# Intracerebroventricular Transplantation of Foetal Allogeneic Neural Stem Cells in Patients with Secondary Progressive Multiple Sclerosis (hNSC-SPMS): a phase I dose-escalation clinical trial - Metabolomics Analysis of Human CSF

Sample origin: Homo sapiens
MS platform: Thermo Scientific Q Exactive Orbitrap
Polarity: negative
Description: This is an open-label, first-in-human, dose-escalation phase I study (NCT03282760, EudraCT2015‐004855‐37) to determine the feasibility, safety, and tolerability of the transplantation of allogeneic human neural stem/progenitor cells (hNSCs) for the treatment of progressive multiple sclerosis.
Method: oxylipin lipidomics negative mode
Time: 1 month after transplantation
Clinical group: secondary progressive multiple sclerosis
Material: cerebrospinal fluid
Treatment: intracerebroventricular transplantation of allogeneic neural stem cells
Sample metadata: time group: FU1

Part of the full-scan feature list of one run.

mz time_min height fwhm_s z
198.097 0.79 4.6e5 4 -
196.096 0.79 3.7e5 4 -
164.838 0.79 5.3e5 7 -
144.869 0.79 5.1e5 6 -
163.839 0.80 1.2e6 7 -
165.836 0.80 1.1e6 6 -
176.836 0.80 5.1e5 3 -
146.866 0.80 4.7e5 6 -
162.841 0.80 5.9e5 7 -
315.884 0.81 8.6e5 5 1
235.918 0.81 5.0e5 10 -
279.908 0.82 2.0e6 6 1
125.872 0.84 9.3e5 7 1
213.889 0.87 3.5e5 3 -
191.019 0.88 7.8e6 3 1
201.038 0.88 3.1e6 2 1
128.034 0.88 1.3e6 2 1
355.945 0.88 8.9e5 3 1
111.008 0.88 6.5e5 3 -
231.968 0.88 5.1e5 1 -
382.101 0.88 4.8e5 2 -
333.963 0.88 4.7e5 2 1
122.893 0.88 4.2e5 13 -
189.040 0.88 4.1e5 1 -
199.941 0.88 3.7e5 21 -
203.082 0.88 3.4e5 2 -
103.039 0.89 2.3e6 3 1
146.982 0.89 1.9e6 3 1
164.071 0.89 1.0e6 2 1
270.961 0.89 9.7e5 4 1
215.053 0.89 9.0e5 2 1
157.011 0.89 4.5e5 9 -
160.998 0.89 3.4e5 3 -
229.069 0.90 4.4e5 4 -
117.055 0.91 3.0e6 7 1
115.039 0.92 9.7e5 4 1
109.039 0.93 5.4e5 68 1
175.014 0.95 3.4e5 7 -
289.937 0.98 7.6e5 39 -
261.942 0.98 3.6e5 37 1
229.069 1.09 3.9e5 4 1
117.055 1.10 7.0e6 4 1
185.043 1.10 6.7e5 4 1
175.014 1.10 6.0e5 4 1
257.101 1.10 5.3e5 3 1
129.055 1.24 8.7e5 12 1
113.071 1.53 3.4e5 169 -
106.040 1.86 1.4e6 65 -
178.098 1.87 4.8e5 64 -
120.056 1.88 3.5e5 69 1
116.927 1.90 2.5e6 169 -
309.964 2.15 4.4e5 6 -
384.001 2.16 1.5e6 3 1
409.980 2.16 8.2e5 4 1
246.950 2.19 1.5e6 3 1
223.028 2.26 2.2e7 3 -
224.027 2.26 2.8e6 3 1
225.025 2.26 2.2e6 3 1
241.039 2.26 1.3e6 2 -
225.007 2.26 1.3e6 2 -
182.988 2.26 1.8e7 3 1
112.984 2.26 9.4e6 3 1
228.994 2.26 8.7e5 3 1
132.991 2.26 8.5e5 3 -
366.984 2.26 4.6e5 2 1
150.001 2.28 1.4e6 3 1
262.099 2.32 6.6e5 3 1
261.098 2.33 8.7e6 3 1
307.104 2.33 1.2e6 3 1
299.027 2.34 5.0e5 3 -
421.187 2.40 1.7e6 4 1
223.028 2.42 2.5e7 3 -
224.027 2.42 3.4e6 3 1
225.025 2.42 2.6e6 3 1
225.007 2.42 1.6e6 3 -
241.039 2.42 1.3e6 3 -
535.997 2.42 3.8e5 2 1
299.027 2.44 7.4e5 3 -
299.027 2.53 5.9e5 3 -
241.039 2.65 1.5e6 2 -
150.988 2.65 4.8e5 2 -
115.919 2.77 3.4e5 91 -
242.176 2.81 5.7e5 4 1
299.027 2.85 7.2e5 3 -
301.006 3.03 4.2e5 3 -
213.149 3.04 4.0e5 8 1
297.047 3.11 3.0e6 2 -
298.047 3.11 5.7e5 2 1
299.044 3.11 4.0e5 2 -
373.045 3.27 4.2e5 5 1
297.047 3.28 1.6e7 2 1
317.037 3.28 1.1e7 2 1
363.043 3.28 3.1e6 2 1
315.058 3.28 1.1e6 3 -
353.014 3.28 9.9e5 2 1
351.035 3.28 6.2e5 2 1
226.987 3.28 5.5e5 3 -
291.016 3.28 5.4e5 3 -
244.997 3.28 4.1e5 2 -
174.955 3.39 1.0e6 105 -
285.065 3.39 7.3e5 3 -
329.030 3.39 3.8e5 5 -
149.008 3.40 2.4e6 3 -
532.038 3.40 1.6e6 4 1
238.677 3.40 8.5e5 3 -
373.045 3.40 4.8e5 3 -
299.027 3.40 4.4e5 4 -
338.984 3.40 3.8e5 5 -
206.996 3.40 3.7e5 2 -
223.028 3.40 6.5e8 3 -
239.059 3.40 2.9e8 3 -
224.028 3.40 9.8e7 3 1
225.025 3.40 6.6e7 3 1
240.059 3.40 4.0e7 3 1
241.056 3.40 3.0e7 3 1
297.047 3.40 1.4e7 3 -
223.375 3.40 3.4e6 3 1
222.683 3.40 2.1e6 1 -
299.044 3.40 1.7e6 3 1
239.445 3.40 1.5e6 3 1
462.117 3.40 9.8e5 190 -
283.086 3.40 9.7e5 4 -
463.113 3.40 6.2e5 189 1
307.035 3.40 3.4e5 5 -
298.046 3.41 2.5e6 3 -
223.378 3.41 1.7e6 3 1
238.673 3.41 9.4e5 4 -
315.058 3.41 6.2e5 2 -
100.932 3.41 4.1e5 28 -
222.679 3.41 2.0e6 4 1
242.038 3.41 3.5e5 3 -
461.116 3.42 2.4e6 211 -
483.998 3.42 7.8e5 5 1
509.119 3.42 3.4e5 192 -
341.983 3.42 6.4e5 5 -
189.008 3.43 3.7e5 86 -
447.134 3.59 2.1e6 3 1
227.004 3.59 3.4e5 4 -
225.007 3.59 3.3e6 4 -
226.006 3.59 4.6e5 4 1
143.107 3.61 5.8e5 2 1
373.045 3.63 3.8e5 3 1
285.065 3.65 4.9e5 3 -
511.234 3.72 4.6e5 5 1
459.203 3.73 9.2e6 2 1
331.053 3.73 2.6e6 2 1
299.026 3.73 2.1e6 2 -
449.174 3.73 1.3e6 2 1
158.975 3.73 8.6e5 174 -
377.058 3.73 4.4e5 2 1
300.026 3.73 4.1e5 2 -
225.007 3.74 5.0e6 3 -
226.006 3.74 6.8e5 3 1
227.004 3.74 5.3e5 3 -
293.176 3.75 7.0e5 2 1
395.244 3.80 7.0e5 2 1
375.025 3.83 3.5e5 3 1
371.066 3.84 1.8e6 2 1
167.019 3.85 2.0e6 2 1
285.065 3.86 1.0e7 2 -
286.065 3.86 1.6e6 2 1
287.062 3.86 1.0e6 2 -
255.196 3.86 5.2e5 3 1
194.082 3.86 7.9e5 3 1
315.058 3.87 1.3e6 3 -
375.024 3.89 3.5e5 3 1
301.006 3.91 1.4e6 2 -
373.045 3.91 6.0e5 3 1
297.047 3.92 3.1e6 3 -
425.053 3.92 5.9e5 3 1
298.046 3.92 5.6e5 3 -
365.035 3.92 3.4e5 2 1
371.066 3.93 9.2e6 3 1
149.008 3.93 1.4e6 3 1
389.077 3.93 6.7e5 3 1
299.026 3.94 5.1e6 2 -
300.026 3.94 9.9e5 2 -
301.023 3.94 6.9e5 2 -
345.032 3.98 2.0e6 2 1
447.064 4.02 4.7e5 2 1
299.027 4.02 2.0e6 2 -
301.041 4.03 3.8e5 2 1
313.078 4.03 9.6e7 2 1
297.047 4.03 5.3e7 2 1
135.047 4.03 8.2e6 2 1
137.026 4.03 2.0e6 2 1
316.074 4.03 2.0e6 2 1
315.059 4.03 1.3e6 2 -
300.043 4.03 9.5e5 2 1
349.055 4.03 6.5e5 3 1
317.072 4.03 5.7e5 2 1
359.084 4.03 5.0e5 2 1
136.047 4.03 4.1e5 2 1
233.154 4.10 4.9e5 2 1
299.027 4.12 2.4e6 4 -
300.026 4.12 4.5e5 4 -
257.176 4.14 1.3e6 2 1
325.163 4.14 4.1e5 2 1
429.301 4.15 3.4e5 2 1
377.004 4.18 2.3e6 2 1
449.043 4.18 9.8e5 2 1
444.991 4.18 3.6e5 2 1
299.026 4.23 2.5e6 3 -
300.026 4.23 4.6e5 3 -
301.023 4.23 3.4e5 3 -
223.028 4.23 2.5e7 3 -
224.027 4.23 3.5e6 3 1
225.025 4.23 2.7e6 3 1
315.254 4.24 1.4e6 3 1
265.148 4.25 2.4e6 3 1
297.153 4.26 1.0e6 8 1
373.045 4.28 3.7e6 2 1
419.051 4.29 3.5e5 2 1
431.033 4.30 6.7e5 3 1
299.026 4.33 1.8e6 6 -
241.039 4.33 5.3e5 3 -
300.025 4.33 3.4e5 5 -
313.079 4.34 3.2e7 2 1
359.084 4.34 6.0e6 2 1
316.074 4.34 5.8e5 2 1
349.055 4.34 5.7e5 2 1
391.019 4.35 5.2e5 2 1
419.302 4.35 9.1e5 2 1
417.286 4.37 7.0e5 2 1
135.047 4.39 7.9e5 3 -
207.087 4.39 5.3e5 3 -
165.040 4.40 4.2e8 3 1
149.008 4.40 2.2e8 3 1
166.039 4.40 4.3e7 3 1
150.008 4.40 2.3e7 3 1
209.066 4.40 1.1e7 3 1
373.045 4.40 5.1e6 7 1
387.097 4.40 2.5e6 2 1
167.019 4.40 2.0e6 3 1
433.102 4.40 1.5e6 3 1
419.051 4.40 1.4e6 2 1
210.066 4.40 1.0e6 3 1
211.046 4.40 1.0e6 3 -
169.034 4.40 5.1e5 3 -
371.066 4.40 4.7e5 3 1
137.026 4.40 3.7e5 3 -
423.074 4.40 2.2e6 4 1
165.261 4.40 1.7e6 2 1
164.817 4.40 1.5e6 1 -
150.988 4.40 6.8e5 2 -
118.961 4.40 3.9e5 3 -
147.029 4.40 3.6e5 2 -
133.985 4.40 3.5e5 3 -
165.263 4.41 9.3e5 4 -
164.820 4.41 9.3e5 3 -
309.174 4.43 3.5e5 3 -
327.254 4.43 3.6e5 2 1
112.984 4.46 9.2e5 2 -
449.043 4.47 1.6e7 2 1
599.060 4.47 7.8e6 2 1
671.100 4.47 7.7e6 2 1
521.083 4.47 4.1e6 2 1
495.049 4.47 2.9e6 2 1
393.069 4.47 1.2e6 2 1
359.084 4.47 8.4e5 3 1
304.964 4.47 6.5e5 2 -
517.030 4.47 5.9e5 2 1
743.140 4.47 5.7e5 2 1
418.959 4.47 4.3e5 2 1
491.000 4.47 3.7e5 3 1
389.076 4.48 1.3e8 2 1
435.082 4.48 6.2e7 2 1
425.053 4.48 9.0e6 3 1
299.026 4.48 3.1e6 3 -
317.037 4.48 3.0e6 3 -
479.108 4.48 2.0e6 3 1
377.004 4.48 1.9e6 2 1
509.010 4.48 1.1e6 2 1
457.064 4.48 1.0e6 3 1
345.032 4.48 8.2e5 3 1
423.009 4.48 7.9e5 2 1
493.124 4.48 7.5e5 3 1
429.046 4.48 6.8e5 2 1
439.075 4.48 6.6e5 3 1
318.036 4.48 6.2e5 3 -
581.049 4.48 6.1e5 2 1
585.099 4.48 5.7e5 2 1
300.026 4.48 5.5e5 3 -
319.033 4.48 4.2e5 3 1
301.023 4.48 4.2e5 2 1
567.088 4.48 3.9e5 2 1
282.994 4.48 3.9e5 2 1
112.984 4.48 7.9e5 3 -
375.024 4.48 6.3e5 5 1
311.169 4.50 2.8e6 8 1
419.302 4.51 5.7e5 2 1
419.051 4.52 4.1e6 2 1
421.227 4.53 4.4e6 3 1
277.145 4.54 4.1e5 3 1
417.286 4.58 1.1e6 2 1
419.302 4.58 8.3e5 3 1
297.047 4.62 6.5e6 3 -
298.047 4.62 1.3e6 3 -
299.044 4.62 8.4e5 3 -
315.058 4.62 3.4e5 3 -
599.060 4.64 2.1e6 3 1
509.010 4.64 3.5e5 2 1
353.212 4.66 4.6e5 2 1
311.202 4.67 1.3e6 3 1
325.184 4.74 2.6e6 9 -
293.179 4.75 5.2e5 3 1
439.069 4.79 6.3e5 2 1
403.092 4.80 1.4e7 3 1
449.098 4.80 2.6e6 2 1
326.188 4.82 5.7e5 9 -
239.059 4.82 3.7e8 3 -
224.027 4.82 7.4e7 3 1
240.059 4.82 5.3e7 3 1
166.039 4.82 1.7e7 3 1
507.121 4.82 8.5e6 3 1
497.093 4.82 4.5e6 3 1
222.679 4.82 2.6e6 3 -
238.672 4.82 1.8e6 3 -
285.065 4.82 1.3e6 3 1
164.818 4.82 9.9e5 3 -
167.019 4.82 7.7e5 3 -
165.261 4.82 7.1e5 3 -
211.046 4.82 6.8e5 3 -
510.120 4.82 6.0e5 3 -
501.088 4.82 4.4e5 3 -
223.677 4.82 3.8e5 2 -
135.047 4.82 3.8e5 3 -
223.028 4.83 5.2e8 3 -
165.040 4.83 1.7e8 3 1
149.008 4.83 8.3e7 3 1
225.025 4.83 5.3e7 3 1
241.056 4.83 3.7e7 3 1
150.008 4.83 8.4e6 3 1
209.066 4.83 3.8e6 3 1
283.086 4.83 9.4e5 3 -
206.996 4.83 4.2e5 2 -
150.988 4.83 4.2e5 3 -
100.932 4.83 4.0e5 5 -
509.119 4.84 2.0e6 3 -
445.085 4.84 4.8e5 3 1
373.045 4.84 2.4e7 2 1
463.095 4.84 2.0e6 2 1
499.072 4.84 1.8e6 2 1
509.100 4.84 1.2e6 2 1
301.005 4.84 1.1e6 2 1
419.051 4.84 7.7e5 2 1
228.966 4.84 6.4e5 2 -
441.032 4.84 6.0e5 2 1
343.053 4.84 5.0e5 2 -
223.375 4.85 1.9e6 3 -
239.445 4.85 1.3e6 3 -
222.684 4.85 1.1e6 4 -
238.678 4.85 6.9e5 4 -
164.821 4.85 4.0e5 4 -
297.047 4.86 6.6e6 5 -
298.046 4.86 1.3e6 5 1
299.044 4.86 8.5e5 5 -
433.103 4.87 1.5e6 2 1
299.026 4.88 7.2e5 6 -
447.064 4.90 1.9e6 3 1
493.069 4.90 5.1e5 2 1
373.045 4.94 5.1e6 3 1
463.095 4.94 4.0e5 3 1
599.060 4.95 4.9e5 2 1
493.070 4.97 9.3e5 3 1
339.200 4.98 1.5e6 7 1
371.066 4.99 1.6e6 3 1
433.103 5.00 1.0e6 6 1
387.097 5.01 1.8e6 3 1
373.045 5.02 4.5e6 3 1
447.064 5.03 2.0e6 3 1
225.007 5.03 1.5e6 6 -
493.070 5.08 3.5e6 2 1
575.070 5.10 1.8e6 3 1
377.004 5.10 1.3e6 3 1
517.031 5.10 1.3e6 3 1
423.009 5.10 5.3e5 3 1
419.051 5.10 3.4e5 3 1
449.043 5.11 1.5e7 3 1
521.083 5.11 4.4e6 3 1
495.049 5.11 1.7e6 3 1
585.099 5.11 1.4e6 3 1
304.964 5.11 5.0e5 3 -
599.060 5.12 1.9e6 3 1
567.088 5.12 8.9e5 3 1
681.296 5.12 5.0e6 2 1
657.138 5.12 5.6e5 2 1
671.268 5.12 4.1e5 2 1
655.422 5.12 3.8e5 2 1
371.066 5.21 8.3e5 5 1
447.064 5.27 1.9e6 3 1
357.014 5.28 1.2e6 3 1
240.059 5.28 6.7e7 3 1
299.027 5.28 1.5e6 5 -
222.679 5.28 1.4e6 3 -
238.672 5.28 1.4e6 2 -
283.086 5.28 7.7e5 3 -
211.046 5.28 5.7e5 3 -
625.166 5.28 4.9e5 3 1
313.654 5.28 4.7e5 2 -
